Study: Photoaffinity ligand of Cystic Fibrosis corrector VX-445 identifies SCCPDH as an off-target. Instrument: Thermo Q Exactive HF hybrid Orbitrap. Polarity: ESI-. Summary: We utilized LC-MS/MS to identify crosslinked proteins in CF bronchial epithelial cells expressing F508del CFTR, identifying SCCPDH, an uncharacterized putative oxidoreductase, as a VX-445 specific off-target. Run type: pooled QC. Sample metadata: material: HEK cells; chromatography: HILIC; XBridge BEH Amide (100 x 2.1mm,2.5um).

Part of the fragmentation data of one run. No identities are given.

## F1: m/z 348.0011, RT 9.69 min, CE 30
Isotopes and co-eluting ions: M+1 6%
{"ions": [[64.644,10],[103.486,12],[258.006,93],[329.991,87],[348.000,100]]}

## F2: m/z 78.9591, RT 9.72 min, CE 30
{"ions": [[78.959,100],[79.030,1]]}

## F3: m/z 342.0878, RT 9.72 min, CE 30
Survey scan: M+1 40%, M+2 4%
{"ions": [[125.622,10],[134.046,100],[175.202,10],[294.583,9],[315.491,12]]}

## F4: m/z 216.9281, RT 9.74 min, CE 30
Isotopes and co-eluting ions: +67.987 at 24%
{"ions": [[78.959,48],[96.969,100],[133.010,4],[163.035,5],[198.918,9]]}

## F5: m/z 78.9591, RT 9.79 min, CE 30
{"ions": [[62.964,1],[78.959,100]]}

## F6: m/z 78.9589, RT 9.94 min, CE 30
{"ions": [[78.959,100],[79.030,1]]}

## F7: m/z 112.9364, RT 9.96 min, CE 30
{"ions": [[68.996,89],[70.534,8],[79.957,20],[87.760,6],[106.431,7],[112.937,100]]}

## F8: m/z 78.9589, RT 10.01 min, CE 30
{"ions": [[78.959,100],[79.030,1]]}

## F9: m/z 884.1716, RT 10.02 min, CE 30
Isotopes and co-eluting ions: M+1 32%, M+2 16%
{"ions": [[78.959,21],[134.047,4],[158.925,11],[272.958,11],[328.045,8],[346.056,5],[408.013,6],[540.055,100]]}

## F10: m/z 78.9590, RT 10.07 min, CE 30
{"ions": [[62.964,1],[78.959,100]]}

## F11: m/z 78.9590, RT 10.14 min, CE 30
{"ions": [[62.964,1],[78.959,100]]}

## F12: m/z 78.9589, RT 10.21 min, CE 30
{"ions": [[62.964,1],[64.006,1],[78.959,100]]}

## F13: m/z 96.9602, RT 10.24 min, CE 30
{"ions": [[78.959,100],[96.960,6]]}

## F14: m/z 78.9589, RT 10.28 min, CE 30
{"ions": [[62.964,1],[64.007,1],[78.959,100]]}

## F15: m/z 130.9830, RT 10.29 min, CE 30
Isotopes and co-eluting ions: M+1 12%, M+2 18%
{"ions": [[67.955,100],[89.541,90],[100.477,93],[110.898,89],[118.965,88]]}

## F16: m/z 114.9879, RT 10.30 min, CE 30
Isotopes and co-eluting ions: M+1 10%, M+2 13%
{"ions": [[86.994,6],[102.988,100],[103.989,5]]}

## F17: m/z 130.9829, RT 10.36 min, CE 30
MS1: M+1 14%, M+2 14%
{"ions": [[65.014,15],[99.953,10],[102.988,100],[103.907,11]]}

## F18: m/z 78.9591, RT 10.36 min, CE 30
{"ions": [[67.101,1],[78.959,100]]}

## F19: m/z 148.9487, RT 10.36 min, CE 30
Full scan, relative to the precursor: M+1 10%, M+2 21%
{"ions": [[53.241,31],[65.206,29],[72.072,39],[92.960,38],[105.177,32],[120.954,100],[146.430,39]]}

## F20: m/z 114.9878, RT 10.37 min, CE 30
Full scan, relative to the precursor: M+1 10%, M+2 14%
{"ions": [[86.994,4],[102.989,100]]}

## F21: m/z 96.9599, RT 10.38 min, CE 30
{"ions": [[78.959,31],[79.957,8],[96.960,100]]}

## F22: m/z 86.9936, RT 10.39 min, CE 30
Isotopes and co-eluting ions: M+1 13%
{"ions": [[51.969,90],[68.899,96],[70.995,100],[73.019,87]]}

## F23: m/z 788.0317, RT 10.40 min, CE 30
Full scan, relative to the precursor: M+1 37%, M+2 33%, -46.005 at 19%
{"ions": [[58.922,17],[173.866,23],[225.108,20],[332.905,55],[339.304,21],[368.923,22],[478.102,20],[492.942,57],[517.968,27],[650.017,59],[696.024,100]]}

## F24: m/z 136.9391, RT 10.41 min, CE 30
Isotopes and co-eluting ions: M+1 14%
{"ions": [[51.900,22],[78.925,20],[133.027,25],[136.939,100]]}

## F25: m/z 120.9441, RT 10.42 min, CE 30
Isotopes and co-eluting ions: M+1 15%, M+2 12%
{"ions": [[96.960,100]]}

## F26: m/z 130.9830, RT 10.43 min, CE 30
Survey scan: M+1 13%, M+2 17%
{"ions": [[102.989,100],[107.903,12],[116.897,12]]}

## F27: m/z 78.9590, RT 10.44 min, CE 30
{"ions": [[78.959,100],[79.030,1]]}

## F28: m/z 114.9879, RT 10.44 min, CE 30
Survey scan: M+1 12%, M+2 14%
{"ions": [[102.988,100]]}

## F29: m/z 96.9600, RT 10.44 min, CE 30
{"ions": [[78.959,18],[79.957,7],[96.960,100]]}

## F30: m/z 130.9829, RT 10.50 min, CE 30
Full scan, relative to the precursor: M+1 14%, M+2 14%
{"ions": [[50.725,41],[51.937,41],[54.740,40],[56.300,40],[56.788,46],[66.375,44],[88.604,49],[88.633,41],[102.989,100],[110.888,45],[111.278,42]]}
